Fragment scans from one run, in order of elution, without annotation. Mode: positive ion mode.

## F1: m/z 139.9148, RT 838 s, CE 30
68.9032;94, 84.9136;100

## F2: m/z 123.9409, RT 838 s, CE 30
73.0570;64, 74.1045;68,
88.0628;63, 96.0442;100

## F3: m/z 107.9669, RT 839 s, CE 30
63.9489;69, 80.0496;100,
84.9159;71

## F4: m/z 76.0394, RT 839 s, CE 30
58.0654;87, 76.0395;100

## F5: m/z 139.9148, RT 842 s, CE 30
50.0481;100

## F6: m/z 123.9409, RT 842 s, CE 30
96.0445;100

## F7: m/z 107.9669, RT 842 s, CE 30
55.0187;76, 68.4093;85,
77.5558;75, 80.0492;100

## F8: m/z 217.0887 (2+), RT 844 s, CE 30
57.0701;12, 95.0494;17,
96.0527;15, 106.0482;8,
142.9961;79, 143.9994;100,
160.0222;57, 161.0258;82,
217.0904;19, 219.0822;7

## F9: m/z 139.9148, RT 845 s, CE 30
54.3858;76, 56.0393;90,
58.5477;75, 81.1677;79,
98.6907;100, 106.3215;88

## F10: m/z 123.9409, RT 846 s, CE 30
66.9657;93, 96.0448;100

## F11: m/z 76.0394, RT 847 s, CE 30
50.5128;26, 58.0655;22,
58.2936;22, 76.0394;100

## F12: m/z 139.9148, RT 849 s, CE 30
62.4174;73, 116.9722;100

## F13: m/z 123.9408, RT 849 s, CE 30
106.9323;100

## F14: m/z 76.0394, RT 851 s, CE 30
58.0655;74, 76.0395;100

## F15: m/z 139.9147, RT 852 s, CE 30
51.9469;86, 52.6913;86,
59.7834;91, 125.3121;100

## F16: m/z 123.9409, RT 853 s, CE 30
83.9992;98, 88.9823;97,
96.0438;100

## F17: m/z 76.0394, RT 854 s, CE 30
50.9370;40, 51.2652;42,
58.0652;54, 63.6665;45,
71.5872;45, 76.0394;100

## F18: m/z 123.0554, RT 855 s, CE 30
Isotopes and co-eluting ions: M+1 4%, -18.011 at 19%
80.0495;12, 123.0554;100

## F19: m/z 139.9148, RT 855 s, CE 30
52.2323;96, 54.2404;89,
73.2860;88, 87.5575;100

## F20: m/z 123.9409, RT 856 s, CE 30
124.0395;100, 124.0585;20,
124.0769;12, 124.0871;60,
124.1120;9

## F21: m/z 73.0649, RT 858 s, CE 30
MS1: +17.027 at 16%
55.0546;100, 73.0649;22

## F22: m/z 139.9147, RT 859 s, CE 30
54.3574;85, 56.7057;77,
63.1397;91, 67.8591;81,
69.8546;80, 72.9676;80,
76.0196;87, 99.3357;100,
106.3332;88

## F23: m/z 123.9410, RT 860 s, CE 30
96.0441;100

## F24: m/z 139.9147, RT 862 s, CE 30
86.8880;94, 97.0478;100

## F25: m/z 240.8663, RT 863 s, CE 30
50.4063;3, 50.6974;3,
62.2375;3, 67.3275;3,
139.9147;100, 192.5395;4,
196.0645;7, 218.8393;12

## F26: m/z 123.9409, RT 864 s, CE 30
79.0828;85, 80.0498;98,
96.0446;100

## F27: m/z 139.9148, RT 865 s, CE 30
51.7327;68, 71.1235;66,
81.2834;75, 82.7516;60,
116.9716;100, 134.5211;69

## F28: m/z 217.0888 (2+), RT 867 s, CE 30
57.0701;11, 95.0489;22,
96.0524;29, 106.0484;11,
142.9959;72, 143.9995;100,
160.0223;54, 161.0262;87,
217.0887;8, 218.8392;18

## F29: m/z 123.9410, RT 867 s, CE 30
96.0447;100

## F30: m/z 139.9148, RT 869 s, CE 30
67.0229;62, 116.9723;100

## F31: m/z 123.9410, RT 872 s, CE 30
96.0442;100

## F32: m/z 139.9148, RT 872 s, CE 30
90.0019;98, 90.1188;100,
137.0806;89

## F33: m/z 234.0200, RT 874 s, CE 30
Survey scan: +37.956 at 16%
55.9184;20, 125.9324;17,
234.0199;100

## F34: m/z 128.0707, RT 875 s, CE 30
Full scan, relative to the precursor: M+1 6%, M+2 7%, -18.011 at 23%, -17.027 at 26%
82.0649;68, 100.0753;16,
128.0713;100

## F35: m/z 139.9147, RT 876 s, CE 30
67.8021;96, 93.0249;89,
96.4734;98, 101.8204;96,
135.9812;100

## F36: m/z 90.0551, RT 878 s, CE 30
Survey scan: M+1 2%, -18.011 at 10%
72.0810;100, 90.0555;11

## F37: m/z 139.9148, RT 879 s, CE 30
67.6215;74, 73.5920;77,
105.0107;83, 110.2604;99,
116.9718;100, 136.7740;82

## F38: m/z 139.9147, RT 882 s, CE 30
55.5494;59, 56.9975;63,
57.5349;57, 66.7956;57,
95.3970;74, 116.9717;100,
131.6664;68

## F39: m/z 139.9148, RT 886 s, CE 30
58.4962;100, 76.1507;88,
95.0596;100

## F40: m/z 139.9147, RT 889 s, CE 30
53.6727;74, 57.5049;87,
67.2050;100, 80.5851;88,
126.7086;91

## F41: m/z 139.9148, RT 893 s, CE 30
58.7991;73, 76.3229;72,
116.9731;100

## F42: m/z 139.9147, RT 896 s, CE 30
62.1495;87, 63.3668;77,
69.5756;85, 83.1317;83,
93.4445;88, 106.5771;90,
110.5769;76, 116.9722;100,
127.4419;91, 137.9096;78

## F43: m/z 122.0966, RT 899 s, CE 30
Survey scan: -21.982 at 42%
84.3848;2, 122.0966;100

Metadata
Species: Arabidopsis thaliana
Mass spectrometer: Thermo Q Exactive HF hybrid Orbitrap
Method: HILIC amide, positive mode
Material: plant tissue
Project: Arabidopsis Nit1 knockout metabolomics
